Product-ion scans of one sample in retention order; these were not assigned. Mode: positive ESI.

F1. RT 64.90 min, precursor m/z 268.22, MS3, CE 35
212.1230[100]
252.2469[6]

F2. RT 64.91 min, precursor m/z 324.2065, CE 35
268.2252[100]

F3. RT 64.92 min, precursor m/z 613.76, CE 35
449.5068[100]
228.2541[78]
460.2115[12]

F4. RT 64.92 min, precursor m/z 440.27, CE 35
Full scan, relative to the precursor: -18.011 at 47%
423.0770[100]
422.2543[83]
399.0319[63]
258.0764[27]
386.8157[24]
294.8425[16]
237.2531[15]

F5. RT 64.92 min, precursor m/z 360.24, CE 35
342.9525[100]
342.1710[95]
324.8632[69]
311.0653[39]
251.2380[31]
341.2092[29]
289.2431[22]
271.3279[17]
297.2113[14]
197.1504[14]
247.1917[13]
129.1419[13]
255.1184[11]
177.0713[9]

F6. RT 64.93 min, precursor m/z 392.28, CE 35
374.2230[100]
148.8658[54]
361.3737[31]
343.2435[26]
144.9263[22]
257.2359[22]
303.9842[21]
349.2263[20]
357.4345[18]
289.0659[14]
207.0315[13]
350.3035[11]
375.0628[11]
319.9785[11]

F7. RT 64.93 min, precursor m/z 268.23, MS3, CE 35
212.1223[100]
252.2104[13]

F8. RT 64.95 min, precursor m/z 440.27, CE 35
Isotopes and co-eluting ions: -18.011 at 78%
422.2321[100]
396.3299[52]
331.3199[50]
261.3242[37]
431.1560[29]
352.1495[26]
352.8261[20]
166.9783[18]
355.4387[18]
421.3766[17]
130.9046[17]
320.2414[15]
153.1339[13]
205.1116[12]

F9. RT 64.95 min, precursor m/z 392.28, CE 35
148.9740[100]
280.0664[93]
167.0998[68]
149.9568[59]
260.7804[53]
374.2514[46]
278.9017[36]
219.0145[35]
375.2043[32]
197.0015[30]
338.6559[30]
235.2397[29]
216.9372[29]
302.1750[28]

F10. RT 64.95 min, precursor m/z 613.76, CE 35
571.4799[100]
389.0399[68]
433.4368[67]
426.4705[50]
367.3909[30]
579.5223[23]
485.2788[19]

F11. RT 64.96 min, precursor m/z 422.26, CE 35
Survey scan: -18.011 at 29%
387.1524[100]
404.2537[29]
355.3094[15]
265.1321[14]
208.9077[13]
369.0443[10]
297.2259[10]
385.3659[8]
260.8376[8]
135.0779[8]
243.2234[6]
351.4272[6]
405.3906[5]

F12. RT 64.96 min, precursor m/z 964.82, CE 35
827.4566[100]
932.3614[55]
879.0888[33]
947.3588[12]

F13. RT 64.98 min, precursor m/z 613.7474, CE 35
596.4368[100]
495.1132[73]
502.2895[71]
509.8721[66]
565.2512[52]
604.1813[41]
459.0140[37]
544.0610[36]
540.2818[28]
428.3465[21]
294.8831[21]
577.5541[19]

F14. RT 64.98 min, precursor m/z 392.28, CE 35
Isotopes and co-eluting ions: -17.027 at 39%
374.8658[100]
279.9289[57]
338.7808[56]
149.0620[51]
263.1152[39]
230.9918[33]
149.8876[27]
269.1895[26]
360.6574[24]
128.9141[23]
273.2298[19]
357.2072[18]
307.0650[16]
166.8676[15]

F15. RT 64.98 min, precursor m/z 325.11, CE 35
268.1232[100]
269.1757[40]
307.2266[9]
288.9928[9]

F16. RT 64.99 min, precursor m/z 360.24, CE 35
342.3475[100]
307.2968[33]
324.7905[25]
343.1851[25]
265.1184[24]
329.0515[19]
207.2523[18]
293.2814[16]
311.0511[15]
289.0755[15]
213.1519[14]
221.0148[13]
258.9072[11]
127.0183[10]

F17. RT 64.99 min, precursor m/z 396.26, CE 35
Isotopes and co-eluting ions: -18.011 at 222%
378.2813[100]
336.1980[49]
253.2288[43]
378.9853[39]
306.2204[37]
198.1563[33]
334.3784[31]
297.2833[30]
157.0760[12]

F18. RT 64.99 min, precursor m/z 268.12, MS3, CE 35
212.0740[100]
252.1797[3]

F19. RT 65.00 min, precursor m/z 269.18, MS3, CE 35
213.1635[100]
212.2547[27]

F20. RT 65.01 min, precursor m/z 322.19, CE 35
255.3001[100]
264.1892[84]
209.8374[70]
303.9166[61]
282.0630[52]
305.1289[48]
110.9107[28]

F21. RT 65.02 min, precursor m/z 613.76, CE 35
595.7360[100]
451.1496[99]
568.6755[64]
595.0892[53]
385.0432[35]
525.2986[34]
555.2773[23]
249.2920[20]
452.4769[20]
504.9174[17]
415.4720[16]
355.0955[9]

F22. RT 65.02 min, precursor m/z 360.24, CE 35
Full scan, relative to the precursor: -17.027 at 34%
324.9986[100]
342.1338[88]
343.0546[79]
311.1861[30]
293.2372[17]
329.0481[16]
267.1376[16]
270.9825[16]
219.0216[14]
341.1562[14]
301.1166[13]
152.9976[11]
289.1191[11]
232.9296[9]

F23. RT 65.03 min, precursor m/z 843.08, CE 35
345.8350[100]
772.0993[94]
294.2848[87]
801.6987[20]

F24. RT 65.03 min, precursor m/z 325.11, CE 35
268.1319[100]
269.2521[51]
289.0377[18]
307.1683[14]
162.9575[4]
234.8797[4]

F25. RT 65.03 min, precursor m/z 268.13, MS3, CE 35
212.1394[100]

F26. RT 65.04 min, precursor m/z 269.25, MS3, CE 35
213.1340[100]
212.4041[19]
252.2050[4]

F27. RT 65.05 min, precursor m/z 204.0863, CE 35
167.9693[100]
143.9920[97]
113.9360[52]
125.9533[51]
185.9862[37]
138.0171[28]
156.0826[20]
95.8885[17]
145.0109[12]
150.0232[9]
127.0810[5]
162.1503[3]
187.0641[3]

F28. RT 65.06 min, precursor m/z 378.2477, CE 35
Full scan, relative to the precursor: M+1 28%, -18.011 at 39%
288.1363[100]
249.0173[87]
329.4015[71]
288.8288[66]
360.8121[62]
231.2890[52]
135.1254[36]
137.1809[32]
359.9605[31]
338.9491[30]
315.3478[27]
343.0760[27]
207.1305[13]
223.2587[11]

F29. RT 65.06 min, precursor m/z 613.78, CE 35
380.9031[100]
309.1438[34]
539.3246[31]
266.3269[24]
469.5322[22]
433.3900[21]
523.5932[17]

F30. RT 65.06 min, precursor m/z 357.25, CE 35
339.3320[100]
321.2374[11]
327.1882[4]

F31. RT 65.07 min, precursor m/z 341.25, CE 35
323.2714[100]
304.9704[20]
251.2930[13]
227.1167[12]
283.0152[8]
231.0838[6]
173.1846[5]
133.8517[4]
197.0157[3]
213.2649[3]

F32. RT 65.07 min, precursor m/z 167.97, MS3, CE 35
150.0098[100]
109.9508[89]
125.8833[86]
137.9642[35]
98.7520[15]
109.1123[12]
127.0773[8]

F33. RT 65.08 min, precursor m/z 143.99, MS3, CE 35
125.8725[100]

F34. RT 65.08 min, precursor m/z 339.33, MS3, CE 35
321.2073[100]
182.9451[7]
303.0017[5]
145.1096[4]
188.8666[4]
203.1910[3]
285.3093[3]
215.2440[3]

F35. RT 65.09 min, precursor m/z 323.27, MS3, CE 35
305.2078[100]
245.1140[51]
247.1786[38]
267.0880[27]
108.8840[23]
196.7451[22]
211.1499[18]
154.8991[15]
253.3047[15]
135.0984[15]
285.3163[13]
225.0886[11]
287.1952[9]
149.0587[7]

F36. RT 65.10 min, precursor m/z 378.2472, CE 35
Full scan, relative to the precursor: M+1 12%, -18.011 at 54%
278.0442[100]
342.1234[98]
359.7625[90]
343.1364[89]
235.1884[82]
167.1275[74]
288.2931[70]
360.9751[62]
219.1987[58]
160.9417[54]
123.0916[50]
194.8018[43]
136.8758[41]
291.2198[32]

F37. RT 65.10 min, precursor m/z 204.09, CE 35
144.0226[100]
167.9595[95]
186.0378[53]
113.9584[51]
125.9017[42]
137.8801[25]
156.0831[23]
95.8817[14]
149.9810[9]
162.0680[5]
97.0952[5]
187.0042[4]
127.0692[4]
144.8915[4]

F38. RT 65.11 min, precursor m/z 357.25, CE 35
339.1979[100]
321.2779[11]
245.1463[5]

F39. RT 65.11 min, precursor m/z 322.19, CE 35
304.2820[100]
280.9091[41]
190.2307[24]
280.2019[12]
204.1314[8]
140.9715[6]
291.1773[6]
250.0334[4]

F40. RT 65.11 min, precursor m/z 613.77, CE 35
384.2460[100]
445.5378[67]
559.9780[46]
245.2659[44]
595.8865[33]
539.2239[29]
369.2340[19]
267.0346[18]
526.6815[11]
497.3680[11]
578.0816[8]
450.8007[7]

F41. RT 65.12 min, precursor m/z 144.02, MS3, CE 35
125.9320[100]

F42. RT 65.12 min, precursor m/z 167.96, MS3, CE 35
126.1080[100]
149.9518[87]
110.0457[78]
137.8498[52]
127.1551[20]
125.3774[20]
121.6137[16]

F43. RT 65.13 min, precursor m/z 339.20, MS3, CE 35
321.3355[100]
133.0930[5]
171.1450[3]

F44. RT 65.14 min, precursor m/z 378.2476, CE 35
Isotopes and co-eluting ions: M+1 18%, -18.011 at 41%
342.7907[100]
361.1267[95]
360.1560[79]
288.9194[52]
328.9927[50]
220.9688[50]
328.0979[34]
144.9402[29]
140.8480[28]
195.1471[25]
303.8801[25]
151.0609[23]
333.1561[21]
343.4097[16]

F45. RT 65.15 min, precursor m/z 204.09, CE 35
167.8710[100]
143.8911[93]
113.9111[61]
125.9993[45]
186.0081[43]
137.8815[26]
156.0233[22]
95.9899[13]
162.0378[9]
126.9353[8]
149.8809[7]
145.0019[7]
173.9576[4]

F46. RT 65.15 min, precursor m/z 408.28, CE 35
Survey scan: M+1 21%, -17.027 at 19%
343.0246[100]
390.7940[78]
208.2596[40]
347.3301[37]
372.0522[32]
337.3389[28]
358.8656[28]
373.0697[25]
391.4259[25]
357.2240[20]
362.0497[17]
237.1404[16]
166.7923[13]
286.8120[13]

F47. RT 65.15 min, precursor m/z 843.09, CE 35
796.9807[100]
435.3885[42]
646.9954[34]
395.9568[8]

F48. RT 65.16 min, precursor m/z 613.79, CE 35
595.5754[100]
594.5599[48]
514.4731[37]
457.3755[32]
265.0750[29]
584.2441[28]
471.2496[25]
596.8445[22]
365.1354[22]
283.0641[20]
206.0535[19]
531.8453[18]
433.6688[17]
507.0320[17]

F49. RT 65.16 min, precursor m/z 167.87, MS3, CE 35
126.0375[100]
110.0044[44]
150.0743[28]
137.9117[24]
109.3848[13]
151.1584[12]
121.9067[12]
107.9387[10]
97.7342[9]
108.7767[6]
126.7803[5]
81.1460[4]

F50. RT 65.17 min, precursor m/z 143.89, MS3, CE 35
125.9353[100]
95.9830[16]

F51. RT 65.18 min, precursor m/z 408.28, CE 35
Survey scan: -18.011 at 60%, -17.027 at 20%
390.7591[100]
391.3970[61]
318.2947[42]
373.0331[36]
389.9788[25]
327.2521[15]
278.0381[14]
208.8659[14]
366.9522[14]
355.3955[12]
195.8177[10]
371.9198[9]
199.0690[8]
184.9229[8]

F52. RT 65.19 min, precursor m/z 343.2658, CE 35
325.2375[100]
307.3022[3]

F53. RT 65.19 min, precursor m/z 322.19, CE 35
304.0616[100]
275.9926[75]
313.0247[40]
280.8372[38]
317.2991[32]
258.2360[29]
273.0730[28]
286.2794[27]
304.7711[24]
263.2328[23]
274.0033[20]
112.9069[20]
260.1042[18]
289.2987[11]

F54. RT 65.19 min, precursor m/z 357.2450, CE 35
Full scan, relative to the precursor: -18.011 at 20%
339.3260[100]
321.2800[15]

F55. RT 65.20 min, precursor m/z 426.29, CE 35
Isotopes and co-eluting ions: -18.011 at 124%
408.1904[100]
395.8648[92]
313.3802[56]
354.1672[47]
370.7927[41]
227.1900[40]
329.0456[38]
135.1538[37]
365.0642[35]
381.0267[31]
223.1958[28]
385.2350[25]
408.8625[19]
363.3895[14]

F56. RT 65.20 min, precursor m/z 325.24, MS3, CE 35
307.2265[100]
247.4858[22]
197.1586[17]
249.3444[7]
137.0139[6]
227.9774[5]
159.0326[5]
108.9850[5]
253.1704[4]
122.9702[4]
269.2863[4]
289.3561[4]
231.2420[4]
278.4610[3]

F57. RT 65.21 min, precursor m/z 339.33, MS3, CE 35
321.2320[100]
293.4559[11]
213.2465[11]
203.1617[9]
269.3256[7]
311.4625[6]
278.8129[6]
322.2015[5]
197.1421[4]
188.6028[4]
172.9864[4]
245.0751[4]
241.2676[4]
251.1309[3]

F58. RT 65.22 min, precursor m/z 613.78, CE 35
596.4368[100]
533.3696[77]
328.1062[36]
235.2625[29]
425.4236[27]
542.4935[24]
411.2131[18]
467.5681[16]
397.4178[14]

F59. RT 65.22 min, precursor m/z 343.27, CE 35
325.1959[100]
307.2889[5]

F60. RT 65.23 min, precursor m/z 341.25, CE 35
323.2656[100]
247.3094[8]
260.9735[5]
107.0807[5]
305.2009[4]
228.1956[4]
265.9342[4]
229.2746[3]
147.0475[3]
216.9491[3]

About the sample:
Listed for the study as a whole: food metagenome, blank sample
Instrument: LTQ-FT (Thermo Fisher Scientific)
This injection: organism: food metagenome; food: Lactic acid bacteria beverages
Study: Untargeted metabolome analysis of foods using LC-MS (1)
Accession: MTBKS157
